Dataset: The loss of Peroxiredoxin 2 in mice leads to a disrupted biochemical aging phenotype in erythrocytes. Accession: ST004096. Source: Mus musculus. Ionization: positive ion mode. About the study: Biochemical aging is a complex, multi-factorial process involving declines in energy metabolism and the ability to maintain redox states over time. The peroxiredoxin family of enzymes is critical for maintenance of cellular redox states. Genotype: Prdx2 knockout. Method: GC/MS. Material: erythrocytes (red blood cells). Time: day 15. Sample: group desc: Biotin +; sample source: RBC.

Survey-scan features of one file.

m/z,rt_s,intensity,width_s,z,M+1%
77.1,338,4.7e5,2,-,-
146.2,338,3.6e5,1,-,-
100.1,338,2.7e5,1,-,-
281.1,338,3.1e5,1,1,29
100.1,342,9.0e5,1,1,7
130.1,344,2.6e5,1,-,-
211.1,347,4.3e5,1,-,-
174.2,349,6.7e5,1,-,-
147.1,359,1.3e6,2,1,12
189.2,359,4.6e5,2,-,-
130.5,371,7.8e5,1,-,-
310.9,371,3.0e5,1,-,-
295.2,371,1.5e6,1,-,-
206.1,371,1.0e6,1,-,-
282.3,371,7.8e5,1,-,-
223.1,371,4.5e5,1,-,-
188.1,371,3.4e5,2,-,-
118.1,371,3.2e5,1,-,-
130.1,371,2.7e5,2,-,-
197.2,371,2.6e5,2,1,15
299.1,371,1.6e8,1,1,25
73.0,371,5.8e7,1,1,9
314.1,371,2.2e7,1,1,26
298.0,371,1.4e7,2,-,-
133.0,371,1.2e7,1,1,16
207.1,371,9.9e6,1,1,22
283.1,371,9.9e6,1,1,24
211.0,371,8.0e6,1,1,16
297.3,371,6.3e6,2,-,-
147.1,371,6.1e6,1,1,15
193.1,371,5.8e6,1,1,20
191.1,371,5.2e6,1,-,-
296.5,371,5.1e6,1,-,-
72.2,371,4.8e6,2,-,-
225.1,371,4.3e6,1,1,23
131.1,371,2.8e6,1,-,-
313.1,371,2.7e6,1,-,-
205.1,371,2.5e6,1,-,-
295.6,371,2.5e6,1,-,-
192.2,371,1.9e6,1,-,-
59.1,371,1.9e6,1,1,11
115.0,371,1.9e6,1,-,-
119.0,371,1.8e6,1,-,-
77.0,371,1.8e6,1,-,-
189.1,371,1.7e6,1,-,-
181.0,371,1.6e6,1,1,14
132.1,371,1.6e6,1,-,-
221.1,371,1.3e6,1,-,-
227.1,371,1.3e6,1,1,15
303.1,371,1.3e6,1,1,20
137.0,371,1.2e6,1,1,9
294.6,371,1.2e6,1,-,-
71.1,371,1.1e6,1,-,-
103.0,371,1.1e6,1,-,-
117.0,371,1.1e6,1,-,-
121.0,371,1.0e6,1,-,-
190.1,371,1.0e6,1,-,-
105.0,371,9.1e5,1,-,-
269.1,371,8.9e5,1,-,-
151.1,371,8.7e5,1,1,13
293.8,371,8.6e5,1,-,-
312.5,371,8.1e5,2,-,-
311.6,371,8.0e5,1,-,-
146.3,371,8.0e5,2,-,-
179.0,371,7.8e5,1,-,-
177.0,371,6.8e5,1,-,-
292.8,371,6.5e5,1,-,-
267.1,371,5.9e5,1,-,-
57.1,371,5.9e5,1,-,-
61.1,371,5.8e5,1,-,-
183.0,371,5.7e5,1,1,13
165.0,371,5.4e5,1,-,-
58.1,371,5.4e5,1,-,-
145.3,371,5.3e5,1,-,-
224.2,371,5.1e5,1,-,-
120.1,371,5.1e5,1,-,-
163.1,371,4.6e5,1,-,-
253.0,371,4.6e5,1,-,-
167.0,371,4.5e5,1,1,16
89.0,371,4.4e5,1,-,-
116.1,371,4.3e5,1,-,-
222.2,371,3.9e5,1,-,-
87.1,371,3.8e5,1,-,-
281.0,371,3.6e5,2,-,-
104.1,371,3.4e5,1,-,-
180.1,371,3.3e5,1,-,-
280.5,371,3.2e5,1,-,-
123.0,371,3.1e5,1,1,10
55.1,371,3.0e5,1,-,-
270.1,371,2.9e5,1,-,-
107.0,371,2.8e5,1,1,13
255.1,371,2.6e5,1,1,28
91.1,371,3.7e6,1,-,-
92.1,371,3.0e6,1,1,11
162.1,371,1.1e6,1,-,-
210.0,371,5.8e5,2,-,-
65.1,371,4.0e5,1,-,-
281.4,371,3.9e5,1,-,-
78.1,371,3.9e5,1,-,-
90.1,371,3.7e5,1,-,-
102.1,371,3.1e5,2,-,-
204.2,371,3.1e5,1,-,-
197.0,371,2.9e5,2,1,13
70.1,373,6.7e5,1,-,-
160.1,373,2.9e5,1,-,-
128.1,373,3.1e5,1,-,-
100.2,373,3.1e5,2,-,-
170.2,374,4.5e5,1,-,-
72.5,379,2.7e5,3,-,-
72.2,384,3.0e5,2,-,-
142.2,385,8.8e5,1,1,17
73.1,387,1.8e6,2,1,12
341.1,387,1.0e6,1,1,34
72.6,387,4.9e5,1,-,-
429.1,387,3.6e5,1,1,39
325.0,387,2.8e5,1,-,-
207.1,405,1.6e6,3,-,-
295.1,405,2.8e5,2,1,27
73.0,405,2.5e6,1,1,11
208.1,405,4.5e5,2,-,-
206.5,406,2.9e5,2,-,-
204.2,414,1.9e6,1,1,20
218.2,414,1.2e6,1,-,-
219.2,414,3.4e5,1,-,-
100.1,414,3.0e5,1,1,13
73.0,414,2.6e6,2,1,10
147.1,414,5.9e5,3,-,-
241.1,414,2.7e6,1,1,28
256.2,414,5.4e5,1,-,-
240.2,414,5.3e5,1,-,-
72.5,414,4.2e5,3,-,-
113.0,414,2.9e5,2,-,-
255.1,415,3.3e5,1,-,-
216.2,422,5.1e5,1,1,20
72.1,422,2.8e5,2,-,-
112.2,425,3.1e5,1,1,13
77.0,425,2.6e5,2,-,-
75.1,444,3.1e5,2,-,-
126.2,444,4.8e6,1,1,9
125.3,444,6.9e5,1,-,-
206.7,456,2.9e5,1,-,-
281.1,465,4.6e5,2,1,31
147.1,468,8.4e5,3,-,-
77.0,469,4.4e5,2,-,-
90.2,469,3.9e5,2,-,-
133.1,469,3.3e5,1,-,-
65.1,469,2.8e5,1,-,-
105.1,469,2.7e5,1,-,-
91.1,470,3.8e6,1,-,-
92.1,470,3.6e6,1,1,8
73.1,470,1.6e6,1,1,11
190.2,470,9.7e5,1,-,-
281.1,470,7.9e5,1,-,-
57.1,470,5.8e5,1,1,11
78.1,470,3.2e5,1,-,-
72.2,470,2.6e5,1,-,-
196.1,484,9.0e6,1,1,15
72.3,484,7.2e5,2,-,-
147.1,484,6.8e5,2,1,19
270.2,484,4.8e5,1,1,23
73.0,484,4.3e6,1,1,10
77.0,484,6.0e5,1,1,12
194.8,484,3.2e5,1,-,-
232.1,487,7.4e5,1,1,10
154.7,489,3.0e5,2,-,-
156.1,489,4.2e6,1,1,14
73.0,489,2.7e6,1,1,10
147.1,489,1.1e6,1,1,18
230.2,489,4.4e5,1,-,-
258.2,489,3.0e5,1,1,22
155.2,489,4.1e5,1,-,-
72.1,489,3.1e5,1,-,-
73.0,503,5.8e5,2,-,-
115.2,503,3.6e5,1,-,-
73.1,525,4.8e5,2,-,-
142.1,527,7.1e5,1,1,16
70.0,528,3.8e5,1,-,-
73.0,529,9.6e5,2,-,-
246.2,529,6.5e5,1,-,-
245.5,529,2.7e5,1,-,-
147.1,529,4.6e5,6,-,-
73.0,545,6.3e5,2,-,-
451.2,545,3.8e5,1,-,-
92.1,557,2.7e6,1,1,7
218.2,557,1.0e6,1,1,12
105.0,557,2.7e5,1,-,-
91.1,558,2.5e6,1,-,-
73.0,561,4.5e6,1,1,8
277.3,561,3.3e6,1,1,27
292.3,561,1.3e6,1,1,27
57.1,561,7.6e5,1,1,9
221.2,561,7.0e5,1,1,19
72.2,561,5.3e5,1,-,-
206.7,561,2.7e5,2,-,-
260.2,568,2.7e5,1,-,-
73.0,573,4.8e6,2,-,-
227.2,573,2.9e6,1,1,25
147.1,573,2.1e6,1,1,16
203.2,573,1.5e6,1,1,19
75.0,573,6.8e5,1,-,-
74.0,573,6.5e5,1,-,-
156.2,573,6.3e5,1,1,18
128.2,573,6.0e5,1,-,-
317.2,573,5.8e5,1,-,-
126.0,573,4.9e5,1,-,-
216.2,573,4.4e5,1,1,21
211.2,573,3.3e5,1,-,-
155.1,573,2.8e5,1,-,-
133.1,573,2.7e5,1,-,-
226.2,573,2.7e5,1,-,-
72.1,574,5.5e5,1,-,-
73.0,583,1.4e7,1,-,-
271.2,583,1.0e7,1,1,21
117.0,583,9.5e6,1,1,11
129.0,583,4.7e6,1,1,16
132.1,583,3.2e6,1,1,15
145.1,583,2.6e6,1,1,18
74.1,583,2.3e6,1,-,-
116.2,583,2.1e6,1,-,-
72.2,583,1.9e6,1,-,-
57.1,583,7.6e5,1,-,-
269.9,583,6.4e5,1,-,-
201.2,583,4.8e5,1,1,16
144.3,583,4.3e5,1,-,-
185.1,583,4.2e5,2,1,22
83.1,583,3.9e5,1,-,-
269.1,583,3.9e5,1,-,-
159.1,583,2.8e5,2,1,12
75.0,583,1.1e7,1,1,8
55.1,583,2.4e6,1,-,-
131.1,583,1.9e6,1,-,-
69.1,583,9.6e5,1,-,-
227.3,583,6.2e5,1,1,14
270.4,583,5.6e5,2,-,-
56.1,583,4.9e5,1,-,-
71.1,583,4.3e5,1,-,-
67.2,583,4.1e5,2,-,-
128.2,583,4.0e5,1,-,-
61.1,583,4.0e5,1,1,10
143.1,583,3.9e5,2,-,-
97.1,583,3.7e5,2,-,-
81.0,583,3.7e5,1,-,-
95.1,583,3.3e5,1,-,-
243.3,583,3.1e5,2,1,19
59.1,583,2.8e5,1,-,-
98.1,583,2.8e5,1,-,-
299.1,584,4.6e5,1,1,22
253.1,590,5.1e5,1,1,28
73.1,590,1.2e6,1,-,-
156.1,590,7.7e5,1,1,18
75.1,590,3.6e5,2,-,-
155.2,590,3.5e5,1,-,-
73.0,594,5.9e5,2,-,-
299.3,601,4.0e5,1,-,-
218.1,601,2.1e7,1,1,18
147.1,601,3.6e6,1,1,17
228.1,601,3.2e6,1,1,15
225.2,601,1.5e6,1,-,-
146.3,601,9.2e5,1,-,-
300.1,601,8.8e5,1,-,-
131.0,601,5.4e5,1,-,-
302.1,601,5.0e5,1,1,21
301.1,601,4.8e5,1,-,-
133.1,601,4.3e5,1,-,-
224.5,601,3.6e5,2,-,-
211.1,601,3.6e5,1,-,-
101.1,601,3.3e5,1,-,-
73.0,602,2.0e7,1,1,9
226.1,602,9.6e6,1,1,21
100.1,602,2.0e6,1,-,-
216.9,602,1.7e6,1,-,-
71.9,602,1.0e6,1,-,-
125.1,602,8.4e5,1,-,-
130.0,602,5.3e5,1,-,-
132.1,602,4.9e5,1,-,-
59.1,602,4.3e5,1,-,-
103.0,602,3.1e5,1,-,-
58.1,602,2.8e5,2,-,-
73.1,607,7.2e5,2,-,-
142.2,607,4.4e5,1,-,-
147.1,630,4.9e5,7,1,18
73.0,630,1.7e6,1,1,9
246.3,636,4.8e5,1,1,26
57.1,636,3.2e5,1,-,-
105.1,636,2.8e5,2,-,-
92.1,636,3.4e6,1,1,10
91.1,636,2.2e6,1,-,-
133.1,636,3.0e5,2,-,-
174.1,644,2.0e6,1,-,-
317.3,644,1.4e6,1,-,-
156.2,644,8.0e5,1,1,15
230.2,644,6.1e5,1,1,18
147.1,644,5.8e5,1,-,-
318.3,644,5.4e5,1,-,-
175.2,644,4.4e5,1,-,-
73.0,644,3.0e6,1,1,8
128.1,644,7.2e5,1,1,16
100.1,644,3.2e5,2,1,15
73.0,681,2.7e6,1,1,13
313.3,681,1.9e6,1,1,16
117.0,681,1.8e6,1,1,10
75.0,681,1.7e6,1,1,8
129.1,681,7.8e5,1,-,-
132.1,681,7.6e5,1,-,-
145.2,681,6.4e5,1,1,19
55.1,681,4.8e5,1,-,-
116.2,681,4.1e5,1,-,-
131.1,681,4.1e5,1,-,-
57.1,681,2.7e5,2,-,-
73.1,692,6.0e5,2,-,-
92.1,697,4.8e6,1,1,7
91.1,697,3.5e6,1,-,-
274.4,697,7.9e5,1,1,27
57.1,697,5.6e5,1,-,-
133.1,697,4.8e5,1,-,-
55.1,697,3.4e5,1,-,-
90.4,697,3.3e5,2,-,-
105.1,697,3.1e5,1,-,-
71.1,697,3.0e5,1,-,-
104.1,697,2.9e5,2,-,-
299.2,715,4.2e5,1,1,21
73.0,721,8.8e5,2,-,-
147.1,721,3.7e5,6,-,-
75.0,723,6.8e5,2,1,10
117.0,723,5.0e5,1,-,-
339.3,723,3.9e5,1,1,22
129.1,723,3.0e5,2,1,17
55.1,724,3.7e5,1,-,-
117.0,729,1.4e6,1,1,11
75.0,729,1.2e6,1,1,9
341.4,729,9.0e5,1,1,27
132.1,729,5.0e5,1,-,-
145.1,729,4.5e5,2,-,-
128.6,729,3.2e5,1,-,-
73.0,729,2.0e6,1,1,11
55.1,729,3.9e5,1,-,-
129.1,729,3.6e5,1,-,-
204.2,741,2.9e5,1,1,17
92.1,744,3.6e6,1,1,10
91.1,744,2.4e6,1,-,-
302.4,744,6.2e5,1,1,26
57.1,744,5.2e5,1,1,9
133.2,744,4.2e5,1,-,-
55.1,744,3.4e5,1,-,-
105.1,744,3.0e5,1,-,-
104.0,744,3.0e5,1,-,-
147.1,755,3.0e5,6,-,-
73.1,755,7.6e5,2,-,-
75.0,755,5.7e5,2,1,11
79.1,755,4.2e5,1,-,-
80.1,755,2.8e5,1,-,-
93.1,755,2.7e5,1,-,-
92.1,784,4.3e6,1,1,11
91.1,784,3.1e6,1,-,-
330.3,784,7.0e5,1,1,26
57.1,784,5.8e5,1,1,8
133.1,784,4.4e5,1,-,-
55.1,784,4.3e5,1,-,-
104.1,784,2.7e5,1,-,-
71.1,784,3.0e5,1,-,-
149.1,786,3.3e5,1,1,20
206.7,790,3.0e5,2,-,-
73.0,802,1.3e6,2,-,-
75.0,802,2.7e5,6,-,-
146.8,836,3.1e5,2,-,-
206.6,860,6.4e5,2,-,-
206.5,864,5.5e5,2,-,-
206.5,871,5.0e5,2,-,-
449.5,882,3.5e5,1,-,-
333.4,882,2.4e6,1,1,27
374.4,882,1.9e6,1,1,26
359.4,882,1.7e6,1,1,25
76.0,882,1.3e6,2,-,-
151.2,882,1.3e6,2,-,-
165.2,882,1.1e6,2,-,-
373.5,882,1.1e6,1,-,-
125.1,882,1.1e6,2,-,-
332.4,882,1.0e6,2,-,-
261.3,882,8.5e5,2,1,28
126.2,882,8.4e5,2,-,-
113.1,882,7.8e5,2,-,-
164.2,882,6.8e5,2,-,-
166.2,882,6.7e5,2,-,-
152.2,882,5.8e5,2,-,-
112.1,882,5.8e5,2,-,-
99.1,882,5.8e5,2,-,-
221.2,882,5.4e5,2,-,-
167.2,882,5.0e5,2,-,-
372.6,882,4.7e5,2,-,-
138.3,882,3.8e5,2,-,-
98.2,882,3.8e5,2,-,-
343.2,882,3.6e5,2,1,36
178.2,882,3.5e5,2,-,-
464.5,882,3.4e5,1,1,35
86.2,882,3.2e5,1,-,-
124.1,883,9.2e5,2,-,-
150.2,883,8.3e5,2,-,-
136.2,883,7.3e5,2,-,-
260.3,883,6.8e5,2,-,-
139.2,883,6.4e5,2,-,-
